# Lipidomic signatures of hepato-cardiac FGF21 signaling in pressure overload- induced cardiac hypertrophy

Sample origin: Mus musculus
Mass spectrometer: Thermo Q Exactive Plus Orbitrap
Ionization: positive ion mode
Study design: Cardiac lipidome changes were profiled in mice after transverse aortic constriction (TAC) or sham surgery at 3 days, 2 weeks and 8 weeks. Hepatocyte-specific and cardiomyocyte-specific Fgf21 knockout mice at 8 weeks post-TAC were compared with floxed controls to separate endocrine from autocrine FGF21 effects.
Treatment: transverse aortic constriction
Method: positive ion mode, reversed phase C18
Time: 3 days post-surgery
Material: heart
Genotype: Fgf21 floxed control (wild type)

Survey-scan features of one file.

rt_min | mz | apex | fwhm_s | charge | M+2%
13.28 | 866.663 | 3.1e5 | 16 | 1 | -
13.28 | 792.554 | 2.4e5 | 26 | - | -
13.28 | 770.604 | 2.2e5 | 7 | 1 | -
13.28 | 714.588 | 1.2e5 | 59 | - | -
13.28 | 852.648 | 1.0e5 | 19 | - | -
13.28 | 459.475 | 9.8e4 | 74 | - | -
13.28 | 487.393 | 8.6e4 | 25 | - | -
13.28 | 304.211 | 7.3e4 | 188 | - | -
13.28 | 520.348 | 7.1e4 | 23 | - | -
13.31 | 486.503 | 4.6e5 | 23 | 1 | -
13.31 | 225.209 | 2.6e5 | 11 | - | -
13.31 | 684.725 | 1.6e5 | 6 | - | -
13.31 | 836.543 | 9.2e4 | 43 | - | -
13.31 | 708.496 | 9.2e4 | 48 | - | -
13.31 | 213.190 | 6.9e4 | 5 | - | -
13.31 | 756.636 | 6.6e4 | 11 | - | -
13.31 | 169.133 | 6.3e4 | 11 | - | -
13.33 | 760.586 | 1.1e6 | 27 | 1 | -
13.33 | 782.570 | 2.6e5 | 31 | 1 | -
13.33 | 211.193 | 2.4e5 | 9 | - | -
13.33 | 796.619 | 1.6e5 | 6 | - | -
13.33 | 185.983 | 1.0e5 | 289 | - | -
13.33 | 396.456 | 1.0e5 | 42 | - | -
13.33 | 434.311 | 9.5e4 | 82 | - | -
13.34 | 693.687 | 6.6e5 | 8 | - | -
13.34 | 707.703 | 5.0e5 | 4 | - | -
13.34 | 753.565 | 2.8e5 | 11 | - | -
13.34 | 492.404 | 1.5e5 | 21 | - | -
13.34 | 458.420 | 9.7e4 | 17 | - | -
13.34 | 436.342 | 9.6e4 | 34 | - | -
13.34 | 667.643 | 6.7e4 | 14 | - | -
13.34 | 492.316 | 6.6e4 | 9 | - | -
13.38 | 850.668 | 9.2e5 | 8 | 1 | 17
13.38 | 916.678 | 9.1e5 | 7 | 1 | -
13.38 | 802.572 | 5.4e5 | 11 | - | -
13.38 | 828.647 | 5.3e5 | 21 | 1 | -
13.38 | 391.284 | 4.4e5 | 33 | - | -
13.38 | 778.590 | 4.0e5 | 57 | - | -
13.38 | 371.315 | 3.7e5 | 29 | - | -
13.38 | 775.669 | 3.6e5 | 7 | - | -
13.38 | 478.389 | 3.2e5 | 20 | 1 | -
13.38 | 876.683 | 2.9e5 | 7 | - | -
13.38 | 798.638 | 1.2e5 | 9 | - | -
13.38 | 416.373 | 1.2e5 | 45 | - | -
13.38 | 512.504 | 9.9e4 | 60 | - | -
13.38 | 450.306 | 9.0e4 | 33 | - | -
13.41 | 871.737 | 6.7e5 | 7 | - | -
13.41 | 795.629 | 3.7e5 | 7 | - | -
13.41 | 718.610 | 2.8e5 | 11 | 1 | -
13.41 | 744.627 | 1.6e5 | 10 | - | -
13.41 | 700.572 | 1.1e5 | 53 | - | -
13.41 | 832.585 | 9.9e4 | 32 | - | -
13.41 | 328.196 | 6.5e4 | 29 | - | -
13.44 | 612.556 | 1.2e6 | 4 | - | -
13.44 | 845.721 | 1.2e6 | 4 | 1 | -
13.44 | 313.273 | 2.2e5 | 11 | - | -
13.44 | 668.619 | 9.3e4 | 50 | - | -
13.44 | 165.091 | 7.3e4 | 85 | - | -
13.46 | 732.590 | 1.4e6 | 8 | 1 | -
13.46 | 514.534 | 6.5e5 | 32 | 1 | -
13.46 | 819.693 | 5.0e5 | 6 | 1 | -
13.46 | 826.666 | 4.6e5 | 10 | 1 | -
13.46 | 825.623 | 3.5e5 | 12 | 1 | -
13.46 | 898.728 | 1.6e5 | 6 | - | -
13.46 | 339.344 | 1.0e5 | 24 | - | -
13.46 | 630.618 | 7.3e4 | 11 | - | -
13.46 | 610.577 | 7.0e4 | 42 | - | -
13.49 | 874.700 | 1.1e6 | 6 | 1 | -
13.49 | 341.304 | 9.4e5 | 6 | - | -
13.49 | 688.587 | 8.2e5 | 5 | - | -
13.49 | 1363.925 | 6.5e5 | 6 | 1 | -
13.49 | 848.685 | 3.6e5 | 6 | - | -
13.49 | 812.616 | 1.8e5 | 15 | - | -
13.49 | 604.603 | 1.8e5 | 12 | - | -
13.49 | 601.519 | 9.7e4 | 9 | - | -
13.52 | 424.487 | 8.0e5 | 37 | 1 | -
13.52 | 339.289 | 6.6e5 | 8 | - | -
13.52 | 808.622 | 5.3e5 | 5 | - | -
13.52 | 838.629 | 5.0e5 | 10 | 1 | -
13.52 | 839.699 | 2.7e5 | 5 | - | -
13.52 | 680.619 | 2.5e5 | 8 | - | -
13.52 | 542.566 | 2.3e5 | 37 | 1 | -
13.52 | 818.606 | 2.1e5 | 7 | - | -
13.52 | 666.604 | 2.1e5 | 7 | - | -
13.52 | 597.613 | 1.0e5 | 53 | - | -
13.52 | 162.128 | 8.5e4 | 324 | - | -
13.52 | 600.469 | 7.6e4 | 82 | - | -
13.52 | 332.243 | 6.1e4 | 44 | - | -
13.55 | 842.663 | 1.4e6 | 19 | 1 | 14
13.55 | 1319.899 | 4.1e5 | 7 | 1 | -
13.57 | 171.185 | 8.9e5 | 83 | - | -
13.57 | 788.619 | 8.0e5 | 19 | - | -
13.57 | 169.170 | 7.3e5 | 114 | - | -
13.57 | 892.678 | 3.3e5 | 7 | 1 | -
13.57 | 846.621 | 2.2e5 | 12 | 1 | -
13.57 | 540.535 | 1.2e5 | 67 | - | -
13.60 | 664.588 | 1.0e6 | 4 | - | -
13.60 | 643.527 | 5.8e5 | 8 | - | -
13.60 | 866.663 | 4.3e5 | 8 | 1 | -
13.60 | 337.273 | 2.2e5 | 5 | - | -
13.60 | 358.222 | 6.4e4 | 17 | - | -
13.63 | 758.607 | 1.1e6 | 6 | 1 | -
13.63 | 796.583 | 4.9e5 | 4 | - | -
13.63 | 806.607 | 4.5e5 | 6 | - | -
13.63 | 762.637 | 1.1e5 | 10 | - | -
13.63 | 798.682 | 9.7e4 | 8 | - | -
13.63 | 306.191 | 6.3e4 | 25 | - | -
13.64 | 746.609 | 6.3e5 | 7 | 1 | -
13.64 | 698.255 | 5.0e5 | 5 | - | -
13.64 | 800.617 | 4.7e5 | 7 | - | -
13.64 | 638.608 | 2.0e5 | 18 | - | -
13.64 | 756.635 | 1.9e5 | 12 | 1 | -
13.64 | 744.591 | 1.2e5 | 9 | - | -
13.64 | 184.170 | 6.8e4 | 78 | - | -
13.68 | 816.703 | 1.2e6 | 8 | 1 | -
13.68 | 868.679 | 4.8e5 | 9 | 1 | -
13.68 | 837.682 | 2.5e5 | 6 | - | -
13.68 | 694.496 | 2.0e5 | 31 | - | -
13.68 | 851.636 | 2.0e5 | 10 | - | -
13.68 | 478.301 | 6.5e4 | 27 | - | -
13.71 | 790.689 | 1.2e6 | 8 | - | -
13.71 | 824.617 | 8.0e5 | 5 | - | -
13.71 | 811.667 | 2.7e5 | 5 | - | -
13.71 | 360.274 | 6.1e4 | 28 | - | -
13.74 | 827.699 | 1.4e6 | 7 | 1 | 15
13.74 | 904.679 | 2.3e5 | 7 | - | -
13.74 | 849.681 | 1.3e5 | 5 | - | -
13.75 | 664.588 | 1.1e6 | 5 | 1 | -
13.75 | 582.593 | 1.4e5 | 65 | - | -
13.75 | 156.138 | 1.2e5 | 297 | - | -
13.75 | 567.574 | 6.4e4 | 21 | - | -
13.75 | 332.244 | 6.4e4 | 30 | - | -
13.77 | 833.710 | 7.1e5 | 6 | 1 | -
13.77 | 184.073 | 6.8e5 | 7 | - | -
13.77 | 721.507 | 4.9e5 | 28 | 1 | -
13.77 | 858.637 | 4.1e5 | 5 | 1 | 14
13.77 | 839.640 | 2.4e5 | 7 | 1 | -
13.77 | 902.700 | 2.1e5 | 6 | 1 | -
13.77 | 707.491 | 1.9e5 | 40 | - | -
13.77 | 826.630 | 1.1e5 | 5 | - | -
13.77 | 787.607 | 1.1e5 | 19 | - | -
13.77 | 302.196 | 9.6e4 | 75 | - | -
13.77 | 570.597 | 7.9e4 | 38 | - | -
13.77 | 474.268 | 7.6e4 | 58 | - | -
13.77 | 891.652 | 6.5e4 | 6 | - | -
13.79 | 830.663 | 4.4e5 | 10 | 1 | -
13.79 | 651.651 | 2.5e5 | 8 | 1 | -
13.79 | 804.649 | 2.5e5 | 9 | 1 | -
13.79 | 596.609 | 2.2e5 | 60 | - | -
13.79 | 881.624 | 1.1e5 | 8 | - | -
13.79 | 420.319 | 6.2e4 | 5 | - | -
13.82 | 680.703 | 1.1e6 | 8 | 1 | 9
13.82 | 593.598 | 8.8e5 | 8 | 1 | -
13.82 | 832.622 | 7.2e5 | 6 | 1 | -
13.82 | 638.656 | 6.6e5 | 62 | 1 | 10
13.82 | 694.719 | 5.3e5 | 8 | 1 | -
13.82 | 808.622 | 4.8e5 | 6 | 1 | -
13.82 | 908.644 | 1.5e5 | 10 | 1 | -
13.82 | 876.684 | 1.3e5 | 7 | 1 | -
13.82 | 695.500 | 9.7e4 | 49 | - | -
13.82 | 666.464 | 6.8e4 | 42 | - | -
13.83 | 862.632 | 1.5e5 | 4 | - | -
13.83 | 522.597 | 9.9e4 | 48 | - | -
13.85 | 708.512 | 1.1e6 | 38 | 1 | -
13.85 | 666.640 | 4.8e5 | 4 | 1 | -
13.85 | 778.554 | 1.5e5 | 39 | 1 | -
13.85 | 742.620 | 1.0e5 | 47 | - | -
13.89 | 630.580 | 1.3e6 | 5 | - | -
13.89 | 695.703 | 1.3e6 | 5 | - | -
13.89 | 709.719 | 1.2e6 | 5 | - | -
13.89 | 664.457 | 9.7e5 | 58 | 1 | -
13.89 | 652.636 | 6.7e5 | 5 | - | -
13.89 | 740.641 | 6.6e4 | 8 | - | -
13.89 | 812.698 | 6.1e4 | 13 | - | -
13.91 | 640.625 | 9.3e5 | 6 | 1 | -
13.91 | 810.637 | 2.8e5 | 4 | - | -
13.91 | 754.573 | 2.2e5 | 6 | - | -
13.91 | 724.534 | 1.7e5 | 37 | - | -
13.91 | 796.565 | 7.0e4 | 13 | - | -
13.93 | 776.653 | 1.4e6 | 12 | 1 | 13
13.93 | 758.607 | 1.3e6 | 7 | 1 | 11
13.93 | 798.683 | 9.4e5 | 4 | 1 | -
13.93 | 732.591 | 9.4e5 | 6 | 1 | -
13.93 | 820.664 | 5.1e5 | 4 | - | -
13.93 | 550.629 | 4.4e5 | 62 | - | -
13.93 | 736.543 | 4.2e5 | 59 | 1 | -
13.93 | 596.598 | 3.9e5 | 6 | 1 | -
13.93 | 780.588 | 2.6e5 | 7 | 1 | -
13.93 | 784.623 | 1.6e5 | 7 | - | -
13.93 | 685.436 | 1.2e5 | 29 | - | -
13.93 | 625.633 | 7.9e4 | 11 | - | -
13.93 | 766.655 | 7.6e4 | 4 | - | -
13.94 | 802.670 | 1.1e6 | 12 | 1 | 12
13.94 | 681.484 | 2.1e5 | 59 | 1 | -
13.94 | 852.688 | 2.1e5 | 5 | - | -
13.94 | 834.637 | 2.0e5 | 5 | - | -
13.94 | 320.206 | 1.3e5 | 131 | - | -
13.94 | 290.196 | 6.8e4 | 27 | - | -
13.94 | 878.701 | 6.7e4 | 6 | - | -
13.96 | 656.595 | 1.4e6 | 4 | - | -
13.96 | 624.640 | 1.2e6 | 65 | 1 | 9
13.96 | 735.734 | 1.1e6 | 5 | 1 | -
13.96 | 692.667 | 1.1e6 | 5 | 1 | -
13.96 | 678.651 | 7.4e5 | 5 | - | -
13.96 | 693.687 | 4.8e5 | 4 | - | -
13.96 | 838.632 | 2.2e5 | 5 | - | -
13.96 | 779.594 | 2.0e5 | 58 | - | -
13.96 | 158.154 | 1.6e5 | 305 | - | -
13.96 | 914.724 | 1.4e5 | 6 | - | -
13.96 | 710.519 | 1.4e5 | 36 | - | -
13.96 | 770.651 | 1.0e5 | 52 | - | -
13.96 | 690.688 | 9.7e4 | 57 | - | -
13.96 | 824.651 | 9.5e4 | 16 | - | -
13.96 | 195.185 | 8.8e4 | 87 | - | -
13.96 | 502.411 | 7.3e4 | 11 | - | -
13.96 | 181.122 | 6.5e4 | 59 | - | -
13.96 | 212.128 | 6.5e4 | 14 | - | -
13.96 | 441.362 | 6.4e4 | 27 | - | -
13.96 | 792.606 | 6.3e4 | 8 | - | -
13.98 | 918.695 | 5.9e5 | 7 | 1 | 19
13.98 | 856.679 | 2.6e5 | 8 | 1 | -
13.98 | 538.539 | 2.5e5 | 57 | - | -
13.98 | 808.622 | 2.5e5 | 6 | - | -
13.98 | 241.222 | 6.9e4 | 11 | - | -
13.98 | 757.639 | 6.3e4 | 32 | - | -
14.01 | 722.528 | 1.4e6 | 39 | 1 | -
14.01 | 680.481 | 5.1e5 | 59 | - | -
14.01 | 804.705 | 3.0e5 | 6 | 1 | -
14.01 | 782.605 | 1.3e5 | 6 | - | -
14.01 | 734.607 | 9.5e4 | 5 | - | -
14.02 | 760.622 | 7.5e5 | 8 | 1 | 11
14.02 | 841.715 | 4.3e5 | 6 | 1 | -
14.02 | 589.567 | 1.3e5 | 47 | 1 | -
14.02 | 346.347 | 6.5e4 | 70 | - | -
14.04 | 640.588 | 3.5e5 | 5 | - | -
14.04 | 551.632 | 1.9e5 | 65 | - | -
14.04 | 905.669 | 7.0e4 | 6 | - | -
14.06 | 785.620 | 8.1e5 | 6 | - | -
14.06 | 818.664 | 7.0e5 | 8 | 1 | 14
14.06 | 537.536 | 6.8e5 | 64 | - | -
14.06 | 184.073 | 6.0e5 | 7 | - | -
14.06 | 828.685 | 5.8e5 | 6 | 1 | -
14.06 | 666.603 | 5.7e5 | 6 | - | -
14.06 | 774.633 | 3.2e5 | 6 | - | -
14.06 | 873.753 | 2.3e5 | 6 | - | -
14.06 | 838.183 | 1.3e5 | 6 | - | -
14.06 | 854.659 | 1.2e5 | 6 | - | -
14.06 | 339.289 | 9.6e4 | 6 | - | -
14.09 | 876.647 | 4.4e5 | 5 | - | -
14.09 | 676.672 | 1.6e5 | 65 | 1 | -
14.09 | 895.641 | 8.5e4 | 7 | - | -
14.09 | 236.164 | 6.5e4 | 62 | - | -
14.11 | 844.679 | 1.2e6 | 10 | 1 | 14
14.11 | 922.660 | 1.9e5 | 11 | 1 | -
14.11 | 473.265 | 1.7e5 | 159 | - | -
14.11 | 372.222 | 6.2e4 | 39 | - | -
14.13 | 670.611 | 1.3e6 | 6 | - | -
14.13 | 749.750 | 1.2e6 | 4 | - | -
14.13 | 894.695 | 3.3e5 | 7 | - | -
14.13 | 772.274 | 1.9e5 | 5 | 1 | -
14.13 | 874.653 | 1.4e5 | 16 | 1 | -
14.13 | 866.661 | 1.1e5 | 12 | - | -
14.13 | 298.222 | 6.4e4 | 24 | - | -
14.16 | 695.703 | 8.9e5 | 5 | - | -
14.16 | 737.713 | 4.9e5 | 5 | - | -
14.16 | 654.639 | 3.0e5 | 6 | 1 | -
14.16 | 272.185 | 8.5e4 | 94 | - | -
14.16 | 785.671 | 6.9e4 | 15 | - | -
14.18 | 834.679 | 8.4e5 | 4 | - | -
14.18 | 607.623 | 2.7e5 | 3 | - | -
14.18 | 828.648 | 1.8e5 | 10 | 1 | -
14.18 | 166.123 | 6.4e4 | 39 | - | -
14.19 | 802.633 | 5.2e5 | 5 | 1 | -
14.19 | 794.687 | 3.8e5 | 4 | - | -
14.19 | 577.520 | 1.4e5 | 4 | - | -
14.19 | 728.604 | 1.2e5 | 6 | - | -
14.21 | 795.629 | 1.3e5 | 4 | - | -
14.23 | 852.648 | 7.4e5 | 5 | 1 | -
14.23 | 874.630 | 1.8e5 | 4 | - | -
14.23 | 666.640 | 7.4e4 | 4 | - | -
14.23 | 896.712 | 6.6e4 | 10 | - | -
14.24 | 749.750 | 1.4e6 | 4 | 1 | -
14.24 | 706.683 | 1.2e6 | 4 | 1 | -
14.24 | 870.695 | 1.0e6 | 8 | 1 | 15
14.24 | 692.667 | 7.7e5 | 4 | 1 | -
14.24 | 707.703 | 5.8e5 | 4 | 1 | -
14.24 | 892.677 | 1.0e5 | 8 | - | -
14.24 | 567.574 | 6.3e4 | 18 | - | -
14.26 | 818.721 | 5.1e5 | 6 | 1 | -
14.26 | 180.138 | 1.6e5 | 302 | - | -
14.26 | 836.655 | 1.0e5 | 6 | - | -
14.26 | 840.703 | 6.9e4 | 4 | - | -
14.28 | 170.173 | 7.1e4 | 32 | - | -
14.29 | 239.225 | 2.2e5 | 35 | - | -
14.29 | 227.206 | 1.7e5 | 34 | - | -
14.29 | 656.583 | 1.2e5 | 16 | - | -
14.29 | 698.630 | 6.9e4 | 20 | - | -
14.31 | 906.260 | 3.7e5 | 3 | 1 | -
14.31 | 828.649 | 2.5e5 | 5 | 1 | -
14.31 | 682.599 | 2.1e5 | 7 | - | -
14.31 | 213.190 | 1.6e5 | 34 | - | -
14.31 | 211.133 | 8.3e4 | 327 | - | -
14.32 | 650.646 | 7.8e5 | 4 | 1 | -
14.32 | 851.698 | 2.9e5 | 7 | 1 | -
14.34 | 211.193 | 4.8e5 | 34 | - | -
14.34 | 882.709 | 2.1e5 | 5 | 1 | -
14.34 | 708.614 | 1.9e5 | 5 | - | -
14.34 | 846.638 | 1.6e5 | 4 | 1 | -
14.34 | 868.694 | 1.6e5 | 5 | 1 | -
14.34 | 832.679 | 1.1e5 | 9 | - | -
14.34 | 241.222 | 8.5e4 | 31 | - | -
14.34 | 256.300 | 6.4e4 | 37 | - | -
14.36 | 624.630 | 7.1e5 | 4 | 1 | -
14.36 | 225.209 | 5.2e5 | 34 | 1 | -
14.36 | 238.212 | 8.5e4 | 32 | - | -
14.37 | 594.619 | 1.0e5 | 7 | - | -
14.38 | 662.645 | 4.3e5 | 5 | 1 | -
14.38 | 644.634 | 2.1e5 | 8 | 1 | -
14.38 | 858.695 | 1.5e5 | 11 | 1 | -
14.38 | 575.503 | 8.1e4 | 5 | - | -
14.40 | 668.655 | 7.5e5 | 4 | 1 | -
14.40 | 577.519 | 4.6e5 | 7 | 1 | -
14.40 | 1028.789 | 3.3e5 | 7 | 1 | -
14.40 | 1033.744 | 2.0e5 | 5 | 1 | -
14.40 | 1112.883 | 9.9e4 | 4 | - | -
14.40 | 327.008 | 7.1e4 | 87 | - | -
14.40 | 684.629 | 7.0e4 | 8 | - | -
14.40 | 352.305 | 6.6e4 | 60 | - | -
14.42 | 694.682 | 1.3e6 | 5 | 1 | -
14.42 | 680.666 | 6.6e5 | 3 | - | -
14.42 | 826.713 | 1.3e5 | 28 | - | -
14.42 | 370.258 | 9.1e4 | 126 | - | -
14.42 | 182.190 | 7.8e4 | 92 | - | -
14.42 | 195.149 | 7.0e4 | 66 | - | -
14.43 | 797.645 | 1.4e6 | 5 | 1 | -
14.43 | 835.600 | 8.1e5 | 5 | - | -
14.43 | 841.681 | 6.6e5 | 5 | - | -
14.43 | 778.590 | 2.3e5 | 6 | 1 | -
14.43 | 786.637 | 2.2e5 | 5 | - | -
14.43 | 830.699 | 1.9e5 | 12 | 1 | -
14.43 | 856.718 | 1.9e5 | 5 | - | -
14.43 | 282.279 | 1.4e5 | 8 | - | -
14.43 | 446.275 | 1.0e5 | 87 | - | -
14.43 | 176.139 | 1.0e5 | 95 | - | -
14.43 | 518.369 | 9.6e4 | 62 | - | -
14.43 | 490.301 | 9.0e4 | 73 | - | -
14.43 | 597.602 | 8.7e4 | 29 | - | -
14.43 | 560.379 | 8.4e4 | 19 | - | -
14.43 | 485.388 | 8.0e4 | 104 | - | -
14.43 | 167.107 | 7.5e4 | 73 | - | -
14.43 | 358.222 | 7.2e4 | 57 | - | -
14.43 | 508.348 | 7.1e4 | 11 | - | -
14.43 | 304.211 | 6.9e4 | 70 | - | -
14.43 | 238.143 | 6.6e4 | 13 | - | -
14.43 | 209.117 | 6.2e4 | 36 | - | -
14.47 | 529.440 | 1.4e5 | 39 | 1 | -
14.47 | 394.280 | 1.3e5 | 51 | - | -
14.47 | 516.427 | 1.2e5 | 23 | - | -
14.47 | 404.300 | 1.1e5 | 114 | - | -
14.47 | 342.227 | 9.2e4 | 112 | - | -
14.47 | 272.258 | 8.0e4 | 119 | - | -
14.47 | 444.332 | 7.8e4 | 72 | - | -
14.47 | 854.687 | 7.4e4 | 7 | - | -
14.47 | 564.374 | 6.2e4 | 8 | - | -
14.49 | 804.685 | 1.6e5 | 19 | 1 | -
14.50 | 788.654 | 1.3e5 | 6 | - | -
14.50 | 227.128 | 7.9e4 | 331 | - | -
14.52 | 695.504 | 6.4e5 | 6 | 1 | 11
14.52 | 647.559 | 2.5e5 | 4 | - | -
14.52 | 642.604 | 1.6e5 | 4 | - | -
14.52 | 607.567 | 1.2e5 | 4 | - | -
14.53 | 846.293 | 1.1e5 | 4 | - | -
14.53 | 668.619 | 7.4e4 | 6 | - | -
14.55 | 854.744 | 8.3e4 | 10 | - | -
14.55 | 315.231 | 6.7e4 | 25 | - | -
14.56 | 795.630 | 1.5e6 | 4 | 1 | -
14.58 | 798.640 | 1.0e6 | 9 | 1 | 16
14.58 | 803.596 | 1.4e5 | 5 | 1 | -
14.58 | 825.652 | 1.1e5 | 5 | - | -
14.58 | 781.614 | 1.1e5 | 7 | - | -
14.58 | 356.243 | 9.4e4 | 109 | - | -
14.58 | 252.228 | 8.8e4 | 49 | - | -
14.58 | 617.467 | 6.2e4 | 62 | - | -
14.59 | 843.732 | 4.6e5 | 11 | 1 | -
14.59 | 638.646 | 3.1e5 | 4 | - | -
14.61 | 608.635 | 7.4e5 | 4 | 1 | -
14.61 | 726.661 | 9.3e4 | 25 | - | -
14.63 | 676.660 | 1.3e5 | 9 | - | -
14.63 | 180.102 | 1.0e5 | 210 | - | -
14.63 | 472.327 | 7.5e4 | 73 | - | -
14.63 | 297.242 | 6.8e4 | 62 | - | -
14.65 | 828.650 | 1.0e6 | 4 | - | -
14.65 | 672.626 | 6.2e5 | 5 | 1 | -
14.65 | 846.695 | 6.0e5 | 12 | 1 | 16
14.65 | 416.264 | 1.4e5 | 108 | - | -
14.65 | 682.671 | 1.3e5 | 5 | - | -
14.65 | 478.338 | 8.5e4 | 28 | - | -
14.65 | 436.291 | 8.2e4 | 72 | - | -
14.65 | 573.440 | 7.6e4 | 69 | - | -
14.65 | 532.348 | 7.6e4 | 37 | - | -
